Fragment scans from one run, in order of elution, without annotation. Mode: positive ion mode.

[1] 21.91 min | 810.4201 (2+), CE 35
308.153 (2), 666.076 (14), 680.066 (46), 680.915 (5), 722.627 (13), 723.476 (3), 727.308 (2), 728.128 (4), 736.634 (100), 788.147 (20), 792.778 (3), 793.507 (7), 801.739 (3), 994.417 (4), 1065.493 (7), 1066.489 (3), 1164.485 (17), 1165.549 (10), 1221.418 (6), 1222.576 (6)

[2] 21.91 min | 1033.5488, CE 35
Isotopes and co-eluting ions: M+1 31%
378.448 (2), 396.415 (4), 414.387 (4), 415.417 (5), 559.490 (2), 576.453 (5), 577.520 (7), 871.362 (4), 900.569 (2), 901.515 (8), 1015.474 (100)

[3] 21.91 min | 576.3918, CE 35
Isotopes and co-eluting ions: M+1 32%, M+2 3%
253.264 (9), 271.257 (2), 439.170 (5), 462.198 (4), 558.386 (100), 559.525 (4)

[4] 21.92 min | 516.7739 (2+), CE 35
269.196 (12), 294.088 (11), 319.072 (23), 345.388 (24), 351.193 (21), 353.964 (44), 355.103 (23), 408.254 (27), 414.447 (55), 415.361 (21), 417.244 (12), 419.507 (29), 426.150 (18), 435.386 (30), 443.889 (15), 448.445 (12), 452.069 (13), 457.066 (23), 462.122 (15), 476.380 (16), 497.344 (32), 498.308 (100), 499.373 (27), 505.084 (26), 507.907 (14), 566.669 (23), 586.218 (16), 904.180 (25)

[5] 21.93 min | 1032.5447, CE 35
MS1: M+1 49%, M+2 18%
378.432 (4), 396.335 (6), 414.409 (8), 558.481 (3), 576.448 (10), 870.472 (3), 882.473 (2), 900.477 (9), 1014.448 (100), 1015.489 (2)

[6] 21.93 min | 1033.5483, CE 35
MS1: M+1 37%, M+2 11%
378.327 (2), 379.412 (3), 397.447 (4), 414.339 (3), 415.394 (5), 559.470 (2), 576.409 (4), 577.424 (7), 871.006 (2), 871.646 (2), 901.541 (9), 1015.436 (100)

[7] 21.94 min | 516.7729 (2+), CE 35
285.137 (47), 325.225 (28), 354.299 (60), 384.242 (31), 385.468 (59), 387.276 (18), 414.340 (62), 441.006 (24), 445.440 (32), 450.220 (20), 451.939 (18), 461.921 (51), 470.141 (33), 472.928 (33), 477.398 (38), 480.500 (28), 481.193 (20), 487.347 (28), 493.983 (25), 498.085 (100), 499.269 (79), 500.992 (47), 501.850 (19), 530.988 (21), 543.106 (18), 565.050 (33), 692.969 (30), 870.435 (29)

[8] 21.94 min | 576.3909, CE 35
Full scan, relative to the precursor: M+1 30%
253.289 (9), 271.301 (3), 325.272 (6), 439.231 (12), 462.233 (10), 558.419 (100), 559.478 (4)

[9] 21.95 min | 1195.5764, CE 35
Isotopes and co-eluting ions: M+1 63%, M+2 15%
749.455 (21), 886.415 (28), 978.536 (14), 1033.322 (24), 1033.928 (13), 1034.689 (25), 1089.045 (46), 1135.672 (14), 1177.194 (100), 1178.464 (90)

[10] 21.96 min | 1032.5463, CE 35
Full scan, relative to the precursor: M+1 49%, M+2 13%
378.455 (3), 396.415 (7), 414.378 (11), 558.487 (4), 576.495 (9), 852.514 (2), 870.504 (4), 900.588 (11), 1014.487 (100), 1015.490 (3)

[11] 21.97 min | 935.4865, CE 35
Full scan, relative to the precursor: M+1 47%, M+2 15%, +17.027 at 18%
318.007 (19), 485.002 (17), 500.992 (11), 580.192 (8), 592.972 (24), 599.308 (12), 691.877 (72), 748.038 (22), 753.456 (11), 773.122 (100), 788.036 (48), 788.649 (10), 837.243 (21), 849.165 (7), 891.168 (6), 903.050 (34), 916.922 (76), 917.569 (18)

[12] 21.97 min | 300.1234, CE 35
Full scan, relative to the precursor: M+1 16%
112.087 (10), 176.202 (5), 180.226 (20), 183.170 (10), 186.821 (22), 211.226 (20), 216.241 (26), 218.149 (3), 222.239 (4), 239.975 (26), 243.892 (19), 254.112 (36), 258.071 (17), 282.244 (100), 283.169 (13), 285.170 (20), 285.904 (92)

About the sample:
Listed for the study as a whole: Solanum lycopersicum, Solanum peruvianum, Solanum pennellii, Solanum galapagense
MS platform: LTQ-FT (Thermo Fisher Scientific)
Sample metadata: cultivar: LA1408; tissue: fruit; organism: Solanum galapagense
Dataset: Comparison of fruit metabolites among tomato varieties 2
